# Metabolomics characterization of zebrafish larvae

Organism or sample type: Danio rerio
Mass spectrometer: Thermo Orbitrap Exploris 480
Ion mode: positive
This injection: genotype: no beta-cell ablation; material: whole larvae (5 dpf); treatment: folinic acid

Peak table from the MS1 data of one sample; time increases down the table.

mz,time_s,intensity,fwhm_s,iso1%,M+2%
97.618,263,1.4e5,24,-,-
93.059,263,1.1e5,9,-,-
297.080,263,8.4e4,41,-,-
94.953,263,8.3e4,15,-,-
344.124,263,7.9e4,16,-,-
258.060,265,3.3e5,27,12,-
236.057,265,1.7e5,10,-,-
219.070,266,1.2e5,20,-,-
254.088,267,4.5e5,30,10,-
532.173,267,8.7e4,16,-,-
801.552,267,8.3e4,22,-,-
314.129,267,9.2e4,17,-,-
236.062,268,3.7e5,26,-,-
296.077,268,2.2e5,28,-,-
278.068,268,1.4e5,29,-,-
195.071,268,1.1e5,28,-,-
277.105,268,1.1e5,18,-,-
86.505,268,8.3e4,6,-,-
236.065,269,3.8e5,27,-,-
238.083,269,3.8e5,25,13,-
592.194,269,3.1e5,18,21,-
296.121,269,2.7e5,28,-,-
296.081,269,1.6e5,26,-,-
209.086,269,1.0e5,28,-,-
278.072,269,8.8e4,18,-,-
313.126,269,7.0e5,28,-,-
531.170,269,3.8e5,18,-,-
237.075,270,7.3e5,27,-,-
190.180,271,6.6e5,24,12,-
298.105,271,4.8e5,27,-,-
812.520,271,4.6e5,63,49,-
613.173,271,2.6e5,26,28,-
728.523,271,1.9e5,36,-,-
846.564,271,1.4e5,31,56,-
332.331,271,1.3e5,33,-,-
92.286,271,1.0e5,7,-,-
261.127,271,5.7e5,44,21,-
86.505,271,8.3e4,3,-,-
89.507,272,1.4e5,18,-,-
280.094,273,2.2e5,28,-,-
715.567,273,1.0e5,21,-,-
296.127,273,1.0e5,15,-,-
193.060,273,8.1e4,22,-,-
236.103,275,8.5e4,25,-,-
134.081,275,8.2e4,18,-,-
334.055,275,2.9e5,30,-,-
174.149,275,9.3e4,14,-,-
236.098,276,1.4e5,20,-,-
762.506,277,3.9e5,35,48,-
714.563,277,3.2e5,20,-,-
210.062,277,1.3e5,26,-,-
608.465,277,1.2e5,12,-,-
87.625,277,1.1e5,48,-,-
736.491,277,9.6e4,11,-,-
93.059,277,8.6e4,11,-,-
92.398,277,8.4e4,5,-,-
734.539,277,8.0e4,38,-,-
92.286,277,1.7e5,7,-,-
86.505,277,9.3e4,13,-,-
124.039,277,8.2e4,13,-,-
153.084,277,7.7e4,13,-,-
89.507,278,1.8e5,5,-,-
729.526,278,8.4e4,23,-,-
224.078,279,6.8e5,24,10,-
713.560,279,6.7e5,21,-,-
341.157,279,2.1e5,34,-,-
86.729,279,1.7e5,10,-,-
738.544,279,1.1e5,20,-,-
89.394,279,8.4e4,30,-,-
94.953,279,8.0e4,6,-,-
86.840,279,7.9e4,3,-,-
89.620,279,1.0e5,8,-,-
452.278,280,1.0e5,10,-,-
788.566,280,1.0e5,24,62,-
327.141,281,2.8e5,30,-,-
191.048,282,2.9e5,16,-,-
86.729,282,1.9e5,3,-,-
112.059,282,8.0e4,73,-,-
192.052,282,7.7e4,25,-,-
92.398,283,1.2e5,7,-,-
86.840,283,9.0e4,5,-,-
735.579,283,8.7e4,24,-,-
211.095,285,1.6e5,20,-,-
97.620,285,1.1e5,4,-,-
839.541,286,5.4e5,35,36,-
689.560,286,5.2e5,24,40,-
89.396,286,3.9e5,38,-,-
198.059,286,3.4e5,16,-,-
816.553,286,3.2e5,33,57,-
804.518,286,2.5e5,11,-,-
86.729,286,2.4e5,4,-,-
143.081,286,1.9e5,21,-,-
734.577,286,1.8e5,31,-,-
89.507,286,1.8e5,11,-,-
701.559,286,1.3e5,26,-,-
274.274,286,1.1e5,11,-,-
86.840,286,1.0e5,5,-,-
274.176,286,9.6e4,18,-,-
265.075,286,9.2e4,27,-,-
97.844,286,8.0e4,26,-,-
474.291,286,1.4e5,9,-,-
177.048,286,8.9e4,10,-,-
174.112,288,1.6e5,18,-,-
678.507,288,1.6e5,30,-,-
82.053,291,5.8e5,71,-,-
202.107,291,8.4e4,30,-,-
322.097,291,8.3e4,20,-,-
283.123,294,6.8e5,28,-,-
310.274,294,4.3e5,13,-,-
89.620,294,2.4e5,12,-,-
156.102,294,1.8e5,16,-,-
89.507,294,1.2e5,16,-,-
89.731,294,1.2e5,13,-,-
235.119,294,1.1e5,18,-,-
292.264,294,1.0e5,14,-,-
161.092,294,1.4e5,19,-,-
518.819,295,1.0e5,20,-,-
351.112,297,5.5e5,33,-,-
496.304,297,1.5e5,43,23,-
311.278,297,8.6e4,14,-,-
723.593,298,2.4e5,26,22,-
265.155,298,2.4e5,18,23,-
166.072,298,2.2e5,20,-,-
295.165,298,1.8e5,18,-,-
178.107,298,1.7e5,18,-,-
79.029,298,1.1e5,244,-,-
240.109,298,1.1e5,26,-,-
679.511,298,8.4e4,22,-,-
334.125,298,1.5e5,31,-,-
78.176,298,9.1e4,6,-,-
474.793,298,7.7e4,17,-,-
566.428,299,1.6e5,41,-,-
496.806,301,9.2e4,14,-,-
888.623,302,8.0e4,16,-,-
239.248,303,1.0e5,14,-,-
270.106,303,1.0e5,35,-,-
326.075,303,4.5e5,27,-,-
340.173,303,3.0e5,23,16,-
765.563,303,2.8e5,45,-,-
718.583,303,1.7e5,25,-,-
298.096,303,9.7e4,34,-,-
540.331,304,2.7e5,37,-,-
304.102,304,2.4e5,27,-,-
518.317,304,1.7e5,33,-,-
92.286,305,6.5e5,33,-,-
704.523,305,3.9e5,33,-,-
92.398,305,3.3e5,29,-,-
872.580,305,2.9e5,29,51,-
259.220,305,2.1e5,16,-,-
742.539,305,1.5e5,32,44,-
92.284,305,1.4e5,29,-,-
352.116,305,9.3e4,27,-,-
562.846,306,1.7e5,22,-,-
479.345,307,9.2e4,14,53,-
136.062,308,6.4e5,20,7,-
300.290,308,3.3e5,16,21,-
562.344,308,3.0e5,30,23,-
584.356,308,2.8e5,37,-,-
282.279,308,2.0e5,12,-,-
145.060,308,1.9e5,18,-,-
540.832,308,1.5e5,25,-,-
705.527,308,1.4e5,32,-,-
137.038,310,1.3e5,8,-,-
78.287,311,8.6e4,14,-,-
282.103,311,1.4e5,14,-,-
182.104,311,1.3e5,15,-,-
272.101,311,1.1e5,15,-,-
137.040,312,1.6e5,9,-,-
585.359,312,9.7e4,13,-,-
719.574,312,8.1e4,24,-,-
168.033,313,2.9e5,15,-,-
137.053,313,2.0e5,20,-,-
606.871,313,1.9e5,22,-,-
814.537,313,1.5e5,45,-,-
144.044,313,1.5e5,20,-,-
764.559,315,6.2e5,48,-,-
606.370,315,3.6e5,25,22,-
650.897,315,2.1e5,22,-,-
319.246,315,9.3e4,18,-,-
247.210,315,8.1e4,11,-,-
291.094,315,7.8e4,14,-,-
731.542,315,5.7e5,45,-,-
138.043,315,3.8e5,22,-,-
628.383,315,3.2e5,30,67,-
175.002,315,1.3e5,17,-,-
282.089,316,5.8e5,15,-,-
145.053,316,5.5e5,20,-,-
781.523,316,2.5e5,12,-,-
584.859,316,1.7e5,30,-,-
727.575,317,1.3e5,37,-,-
274.088,317,9.1e4,16,-,-
137.039,318,1.7e5,19,-,-
725.557,318,8.7e4,14,-,-
738.449,319,8.9e4,15,-,-
146.044,320,1.1e5,12,-,-
146.045,320,8.1e4,6,-,-
304.300,320,8.0e4,20,-,-
192.159,320,7.7e5,10,11,-
137.050,320,4.6e5,3,-,-
316.223,320,3.1e5,13,-,-
